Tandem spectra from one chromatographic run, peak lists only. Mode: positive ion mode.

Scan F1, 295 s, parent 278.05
57.071 4
146.011 100
147.016 4
148.008 13
149.023 72

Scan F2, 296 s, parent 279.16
146.011 100
147.015 5
148.008 40
149.023 88
150.026 8
213.922 2
235.118 3
253.029 2

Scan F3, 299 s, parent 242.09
112.062 13
122.060 7
140.070 5
144.077 6
169.097 11
179.082 7
180.088 43
194.929 18
197.092 7
198.098 100
199.102 9
215.102 9
222.924 65
225.040 5

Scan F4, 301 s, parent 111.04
56.965 22
67.055 3
69.070 2
70.013 3
77.999 3
79.018 34
86.007 3
87.004 100
88.004 5
88.024 32
89.002 3
96.010 19
97.010 6
97.029 3

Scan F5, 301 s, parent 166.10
84.960 100
93.070 3
102.970 20
116.966 5
120.981 8
121.065 4
124.087 30
125.071 3
125.986 5
139.982 7
141.978 7
143.997 9
144.961 3
166.097 15

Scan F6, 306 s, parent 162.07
80.945 7
84.960 9
98.956 3
101.950 5
113.964 6
116.966 17
117.018 2
119.961 2
131.974 4
137.971 2
137.987 8
138.986 8
139.982 100
140.982 3

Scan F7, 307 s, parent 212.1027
70.066 21
81.034 10
86.097 25
87.044 54
88.076 20
125.071 29
126.066 44
166.049 15
166.097 39
183.076 9
194.044 24
194.092 78
195.096 9
212.103 100

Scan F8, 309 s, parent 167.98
84.960 100
102.970 20
107.086 3
108.012 29
116.966 12
120.981 9
124.087 19
125.986 5
139.982 10
143.997 8
144.961 6
149.071 3
166.097 8
167.977 23

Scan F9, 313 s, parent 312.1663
70.066 19
91.059 6
167.118 11
194.128 46
195.113 79
196.116 10
212.139 9
213.123 5
225.042 13
238.118 100
239.095 7
239.121 13
294.156 7
312.166 32

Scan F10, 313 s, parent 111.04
56.966 24
70.013 5
77.999 3
79.018 38
83.050 3
86.007 3
87.004 100
88.004 6
88.024 38
96.010 19
97.010 7
97.029 3
98.007 3
98.028 3

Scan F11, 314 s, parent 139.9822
56.965 15
80.945 20
95.086 4
98.956 9
98.984 10
100.076 5
112.039 16
114.971 4
115.970 8
116.966 100
117.966 8
124.039 4
138.055 7
139.982 72

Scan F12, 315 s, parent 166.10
84.960 100
102.970 21
108.012 4
116.966 6
120.981 9
124.087 32
125.071 3
125.986 6
139.982 7
141.978 8
142.978 3
143.996 9
149.034 4
166.097 15

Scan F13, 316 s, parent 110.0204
56.965 23
67.055 2
69.070 2
70.013 2
77.999 4
79.018 34
86.007 4
87.004 100
88.004 5
88.024 34
96.010 19
97.010 6
97.029 3

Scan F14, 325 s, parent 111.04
56.966 22
67.055 2
70.013 4
77.999 6
79.018 35
86.007 3
87.004 100
88.005 7
88.023 26
89.002 3
96.010 12
97.010 7
98.007 3

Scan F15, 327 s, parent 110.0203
56.966 20
67.055 2
77.999 3
79.018 27
86.007 5
87.004 100
88.005 4
88.024 28
96.010 17
97.010 7
97.029 3

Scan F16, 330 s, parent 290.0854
70.066 4
84.045 16
86.097 3
140.068 3
155.045 12
158.060 5
174.038 100
175.042 6
181.060 13
207.040 2
225.050 5
256.940 2
267.882 16
285.893 11

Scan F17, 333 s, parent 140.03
56.966 12
80.946 15
95.086 4
98.956 6
98.984 9
100.076 4
112.039 9
113.964 6
114.971 5
115.970 9
116.966 100
117.966 8
131.974 4
140.034 36

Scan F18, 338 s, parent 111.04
56.966 20
70.013 3
72.938 2
77.999 6
79.018 30
86.007 2
87.004 100
88.005 6
88.023 27
89.002 2
96.010 20
97.010 5
98.007 3
111.044 2

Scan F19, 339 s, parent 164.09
80.945 8
84.960 3
98.956 3
116.966 21
117.055 2
117.966 2
124.087 8
138.986 4
139.982 100
140.982 10
141.978 11
164.093 47

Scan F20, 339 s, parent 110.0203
56.965 23
67.055 3
70.013 3
72.938 3
77.999 4
79.018 32
86.007 4
87.004 100
88.005 7
88.024 37
96.010 19
97.010 6
97.029 4

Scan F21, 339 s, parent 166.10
84.960 100
102.970 13
116.966 4
120.981 3
124.087 28
125.071 4
125.986 6
139.982 6
141.979 6
142.979 2
143.996 7
164.093 10
166.097 14

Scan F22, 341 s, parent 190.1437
84.960 7
116.966 40
121.966 8
128.107 48
137.987 7
138.986 6
139.982 72
154.969 10
165.981 7
166.981 8
167.055 8
167.977 96
168.977 6
190.143 100

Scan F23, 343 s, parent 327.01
70.066 4
74.931 5
98.984 100
116.995 5
142.097 2
174.992 4
238.885 9
240.882 9
256.895 16
258.892 15

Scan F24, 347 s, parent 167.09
84.960 100
89.060 2
102.970 21
116.966 11
120.981 8
122.060 3
124.087 33
125.071 4
125.986 5
139.982 12
141.978 3
143.996 9
144.961 5
167.092 17

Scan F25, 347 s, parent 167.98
84.960 100
102.970 23
107.086 3
116.966 13
120.981 8
124.087 24
125.986 4
128.951 3
139.982 13
143.996 9
144.961 5
146.961 4
166.097 9
167.977 24

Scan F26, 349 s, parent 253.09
101.060 3
117.055 3
120.081 100
121.084 9
136.062 3
137.046 77
138.050 3
152.070 6
198.087 3
213.922 4

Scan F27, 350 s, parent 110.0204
56.966 23
70.013 3
77.999 3
79.018 30
86.007 4
87.004 100
88.005 7
88.024 33
96.010 18
97.010 6
97.029 3

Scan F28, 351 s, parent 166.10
84.960 100
102.970 20
116.966 5
120.981 8
124.087 32
125.071 3
125.986 5
139.982 6
141.978 6
143.996 8
144.961 2
164.093 3
166.097 14

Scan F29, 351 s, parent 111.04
56.966 23
70.013 5
72.938 2
77.999 5
79.018 41
83.050 3
86.007 3
87.004 100
88.005 8
88.024 31
89.002 3
96.010 14
97.010 8
98.008 3

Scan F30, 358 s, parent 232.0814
70.066 100
72.081 32
86.097 65
101.060 13
111.044 10
116.071 25
129.054 20
140.070 74
146.961 8
147.065 19
168.065 9
185.164 15
186.076 63
187.079 6

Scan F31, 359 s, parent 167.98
84.960 100
102.970 15
107.086 3
116.966 10
120.981 3
124.087 17
125.986 6
139.982 11
143.997 7
144.961 5
150.054 3
166.072 10
166.097 7
167.977 24

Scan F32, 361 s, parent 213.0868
70.066 13
72.081 5
86.097 14
88.076 11
125.071 100
126.074 6
141.000 5
153.066 49
171.076 7
194.080 6
195.076 56
196.079 7
211.144 10
213.087 8

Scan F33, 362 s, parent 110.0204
56.966 19
67.055 3
70.013 4
77.999 6
79.018 32
86.007 4
87.004 100
88.005 7
88.024 23
96.010 13
97.010 7

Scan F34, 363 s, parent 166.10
84.960 100
102.970 19
116.966 5
120.981 6
124.087 28
125.071 3
125.986 6
139.982 7
140.982 2
141.978 8
142.978 3
143.997 9
144.960 3
166.097 12

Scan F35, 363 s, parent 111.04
56.966 22
67.055 2
70.013 4
77.999 7
79.018 38
86.007 3
87.004 100
88.005 6
88.023 27
89.002 3
96.010 14
97.010 6
98.008 3

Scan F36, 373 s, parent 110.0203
56.966 20
67.055 2
70.013 3
77.999 4
79.018 29
86.007 5
87.004 100
88.005 5
88.024 28
96.010 17
97.010 7
97.029 3

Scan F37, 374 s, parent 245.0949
70.066 5
86.097 2
124.087 3
125.071 25
136.112 2
153.066 6
153.102 5
181.097 100
182.100 11
204.927 3
227.084 3
245.097 11

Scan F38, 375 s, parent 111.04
56.965 23
70.013 3
72.938 3
77.999 5
79.018 32
86.007 4
87.004 100
88.004 8
88.024 28
89.002 4
96.010 15
97.010 9
98.007 4
111.044 3

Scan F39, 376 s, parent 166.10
84.960 100
102.970 22
107.049 3
116.966 5
120.081 5
120.981 9
124.087 30
125.071 3
125.986 6
139.982 7
141.979 8
143.996 10
149.059 3
166.097 14

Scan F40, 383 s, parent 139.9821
56.965 11
80.946 20
95.050 4
95.086 4
98.956 8
98.984 10
100.076 3
112.039 9
113.964 4
114.971 5
115.970 8
116.966 100
117.966 7
139.982 74

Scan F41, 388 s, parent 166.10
84.960 100
102.970 19
107.049 5
116.966 6
120.981 6
124.087 28
125.071 3
125.986 6
139.982 6
141.979 7
143.996 9
144.961 3
149.059 3
166.097 12

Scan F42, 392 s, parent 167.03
84.960 100
102.971 26
107.049 3
116.966 11
120.981 12
124.087 28
125.071 4
125.090 2
125.986 6
139.982 12
141.978 3
142.979 3
143.996 10
144.960 6

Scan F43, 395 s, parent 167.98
84.960 100
102.970 21
116.966 12
120.981 8
124.087 18
125.071 4
125.986 5
128.951 4
139.982 11
143.997 8
144.961 5
146.961 3
166.097 7
167.977 25

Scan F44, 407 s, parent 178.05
55.935 15
88.969 13
98.984 62
101.950 11
125.961 18
128.951 59
135.945 29
137.971 16
146.961 100
149.012 11
153.956 42
154.969 34
158.961 16
178.047 12

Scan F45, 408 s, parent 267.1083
57.071 7
69.071 8
70.066 28
81.070 7
83.086 5
95.086 9
109.101 6
136.062 28
151.979 5
178.097 8
179.081 100
180.086 10
207.076 5
208.107 6

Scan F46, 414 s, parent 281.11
70.066 3
88.040 3
112.051 3
120.081 66
121.084 6
149.023 100
150.026 16
167.033 3
253.068 2

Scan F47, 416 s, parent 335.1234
70.066 6
86.097 5
167.081 4
257.091 62
258.095 12
267.882 15
285.893 14
289.117 42
290.121 7
295.876 6
299.101 8
317.112 100
318.115 22
335.123 48

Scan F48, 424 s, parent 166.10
84.960 100
102.971 19
116.966 8
119.061 3
120.981 6
124.087 38
125.071 3
125.986 5
139.982 8
140.982 2
141.978 10
143.997 9
144.961 3
166.097 17

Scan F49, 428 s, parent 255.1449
70.066 40
84.045 8
112.087 40
116.071 11
154.049 9
158.092 33
167.118 10
168.997 9
194.893 12
195.113 42
213.922 18
238.118 93
239.121 14
255.145 100

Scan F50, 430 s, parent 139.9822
56.966 14
70.066 3
80.945 18
95.050 3
95.086 5
98.956 7
98.984 10
100.076 5
112.040 5
114.971 5
115.970 9
116.966 100
117.966 8
139.982 73

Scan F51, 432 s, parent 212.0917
70.066 28
72.081 11
81.034 12
84.960 9
86.097 26
88.076 23
95.086 6
98.060 8
138.055 6
138.091 23
139.086 8
166.086 100
167.092 9
168.077 7

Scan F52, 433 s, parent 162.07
80.946 5
84.960 6
98.956 3
101.950 3
113.964 3
114.971 2
116.966 20
131.974 3
137.971 2
137.987 8
138.986 9
139.982 100
140.982 2

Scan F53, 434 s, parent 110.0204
55.030 4
56.966 20
67.055 2
70.013 4
77.999 7
79.018 32
86.007 5
87.004 100
88.005 9
88.024 25
95.013 5
96.010 14
97.010 8

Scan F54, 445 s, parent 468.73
109.028 2
127.039 41
128.043 3
145.049 40
146.053 3
173.092 100
174.095 8
212.102 5
237.134 2
241.071 2
244.128 2
254.161 3
290.153 3
454.252 4

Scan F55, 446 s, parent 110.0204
55.030 5
55.055 4
56.966 20
67.055 3
70.013 3
77.999 6
79.018 34
83.050 4
86.007 4
87.004 100
88.005 10
88.024 23
96.010 13
97.010 8

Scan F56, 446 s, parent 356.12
70.066 7
84.081 2
86.097 4
91.058 13
120.081 4
124.037 2
141.102 4
178.072 97
179.076 8
206.067 5
208.057 2
224.077 100
225.080 9
267.094 14

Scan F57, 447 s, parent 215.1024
70.066 18
72.081 9
86.097 11
88.076 7
116.071 12
128.071 32
141.102 18
155.081 6
169.060 8
169.097 9
173.092 100
174.095 9
187.123 5
197.092 14

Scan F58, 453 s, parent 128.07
55.019 19
55.055 22
69.034 29
81.034 51
82.066 47
83.050 24
83.086 23
84.960 19
86.060 21
97.029 25
99.092 40
109.029 29
111.044 100
111.055 18

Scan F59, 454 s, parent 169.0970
70.066 70
71.069 3
72.045 5
84.960 4
98.060 4
120.081 1
121.084 5
124.076 3
128.951 2
141.102 6
152.070 2
169.097 100

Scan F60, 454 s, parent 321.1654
70.066 5
84.045 2
86.097 3
98.060 4
126.055 16
127.039 3
138.055 100
139.058 9
144.065 20
168.065 28
169.069 3
173.128 3
186.076 18
276.107 5

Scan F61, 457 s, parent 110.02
55.030 3
55.055 3
56.965 19
67.055 3
70.013 3
77.999 6
79.018 31
81.034 3
86.007 5
87.004 100
88.005 10
88.023 21
96.010 13
97.010 7

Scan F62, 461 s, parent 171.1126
70.066 2
84.081 6
112.076 3
129.102 100
130.106 7
153.102 10
171.112 12

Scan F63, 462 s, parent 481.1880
70.066 13
84.045 7
126.055 19
127.039 5
138.055 77
139.058 11
144.065 16
168.065 18
186.076 11
204.087 5
389.141 8
463.177 100
464.181 23
481.188 25

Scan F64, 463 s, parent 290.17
70.066 10
72.081 21
74.061 7
86.097 100
87.100 6
116.071 5
120.081 6
129.102 5
143.118 16
173.128 48
174.132 5
177.087 35
201.123 13
267.882 7

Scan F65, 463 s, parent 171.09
84.081 3
112.076 2
124.076 2
129.102 100
130.106 7
153.102 13
169.097 3

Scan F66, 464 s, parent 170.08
70.066 3
84.081 3
112.076 2
124.076 3
129.102 100
153.102 14

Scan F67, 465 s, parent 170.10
70.066 3
84.081 3
89.071 2
124.076 5
129.102 100
153.102 13
170.096 8

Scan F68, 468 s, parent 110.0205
55.030 2
55.055 3
56.966 17
67.055 2
77.999 3
79.018 26
83.050 3
86.007 4
87.004 100
88.005 9
88.024 24
96.010 19
97.010 10

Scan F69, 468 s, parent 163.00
80.946 9
84.960 3
98.956 3
116.966 17
137.987 3
138.986 9
139.982 100
140.982 9
141.978 2
161.082 75

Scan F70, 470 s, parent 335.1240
70.066 5
72.081 4
84.081 2
86.097 3
257.091 3
281.092 3
289.117 47
290.121 9
299.102 3
302.089 3
317.112 100
318.115 21
319.127 6
335.123 9

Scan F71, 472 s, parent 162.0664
59.050 1
80.945 4
84.960 1
98.956 1
114.971 1
115.970 1
116.966 6
125.060 1
137.987 2
138.986 2
139.982 22
145.039 15
146.043 1
162.066 100

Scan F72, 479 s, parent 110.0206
55.055 3
56.966 20
67.055 3
70.013 3
77.999 3
79.018 29
81.034 4
83.050 4
86.007 5
87.004 100
88.004 9
88.024 32
96.010 18
97.010 9

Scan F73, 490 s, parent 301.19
81.070 2
102.092 100
103.095 2
123.117 27
128.107 3
184.169 2

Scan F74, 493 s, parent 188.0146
55.935 3
72.081 3
83.086 2
88.022 5
122.068 2
126.037 3
140.079 4
150.063 9
162.006 3
168.074 6
168.991 6
170.988 4
186.017 100
188.015 86

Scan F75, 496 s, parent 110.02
56.966 17
67.055 3
70.013 3
77.999 6
79.018 26
81.034 2
81.070 2
86.007 4
87.004 100
88.005 11
88.024 20
96.010 11
97.010 8

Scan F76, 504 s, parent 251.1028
60.045 72
70.066 9
86.097 6
87.056 7
120.081 100
121.084 9
149.060 6
160.076 7
161.059 6
166.086 90
167.090 9
189.055 8
207.112 16
209.128 6

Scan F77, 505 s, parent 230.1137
70.066 32
72.081 87
84.081 12
85.040 44
86.097 100
116.071 87
118.086 22
129.055 12
139.086 18
146.071 12
155.081 47
184.108 59
185.092 14
201.086 9

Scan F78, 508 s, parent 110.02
55.055 5
56.965 16
67.055 3
69.071 2
70.013 3
77.999 6
79.018 27
86.007 5
87.004 100
88.005 11
88.024 19
93.070 3
96.010 12
97.010 8

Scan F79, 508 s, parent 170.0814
72.045 7
81.070 6
89.071 13
96.081 8
105.039 27
109.065 6
110.060 72
114.044 10
124.076 88
125.079 7
134.060 5
148.977 5
152.070 47
170.081 100

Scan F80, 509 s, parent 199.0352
128.951 26
135.945 10
136.076 41
137.060 64
146.961 21
153.956 10
155.081 18
157.083 14
163.013 14
164.070 23
165.054 36
181.024 100
182.008 97
182.081 65

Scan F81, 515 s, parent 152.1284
59.050 80
60.053 4
105.045 3
107.061 3
107.086 3
111.080 2
117.091 8
124.076 4
126.055 7
126.091 7
133.040 100
134.043 9
135.055 2
135.101 3

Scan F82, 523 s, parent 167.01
84.960 50
102.970 9
107.086 3
109.065 4
120.081 3
120.981 3
121.065 4
124.087 100
125.071 8
125.090 6
125.986 3
140.070 4
143.997 5
150.066 3

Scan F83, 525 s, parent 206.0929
60.056 100
84.960 16
86.035 5
89.060 5
91.055 29
136.075 18
139.982 7
146.060 12
149.023 13
155.977 6
178.097 21
188.070 10
188.083 5
206.092 15

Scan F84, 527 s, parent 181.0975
56.050 4
56.966 10
59.050 4
70.066 41
97.992 4
113.964 14
131.974 8
136.076 7
153.102 100
153.138 6
154.106 9
162.055 5
164.070 4
181.097 27

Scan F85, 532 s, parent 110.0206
55.055 2
56.966 15
67.055 3
69.071 3
77.999 6
79.018 19
81.070 3
83.050 3
86.007 5
87.004 100
88.005 11
88.023 18
96.010 12
97.010 9

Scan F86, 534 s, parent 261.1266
86.097 8
87.044 2
116.071 3
120.081 4
132.102 2
141.102 5
169.133 11
197.128 100
198.131 12
242.092 2
261.130 3

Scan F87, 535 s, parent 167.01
84.960 27
102.971 4
107.086 3
109.065 4
120.044 100
121.048 10
121.101 2
124.087 57
125.071 5
125.090 4
150.055 3

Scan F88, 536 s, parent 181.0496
56.966 5
79.055 10
81.070 8
97.065 12
107.049 11
111.044 5
113.964 5
125.060 10
135.044 47
136.075 5
153.054 100
154.058 9
179.118 10
181.048 7

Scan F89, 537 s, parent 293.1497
70.066 3
84.045 3
86.097 6
101.017 5
120.081 2
130.050 4
229.133 7
230.117 2
247.143 15
275.138 100
276.143 17
293.149 35

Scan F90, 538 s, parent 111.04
55.055 4
56.966 20
67.055 5
69.070 4
77.999 6
79.018 27
83.050 3
87.004 100
88.005 13
88.024 22
89.002 4
96.010 14
97.010 11
98.008 4

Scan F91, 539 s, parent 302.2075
70.066 8
72.081 100
73.085 4
84.081 4
86.097 37
102.092 7
120.081 3
129.102 6
132.102 14
143.118 87
144.121 6
157.133 8
171.112 11
203.139 7

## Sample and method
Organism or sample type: Nostoc punctiforme
Instrument: Q Exactive
Preparation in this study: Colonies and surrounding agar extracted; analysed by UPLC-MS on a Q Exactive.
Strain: ATCC 29133 (PCC 73102)
Extract: colony and surrounding agar
Genotype: wild type
Medium: BG110 agar (no nitrogen)
Title: Nostoc punctiforme ATCC 29133
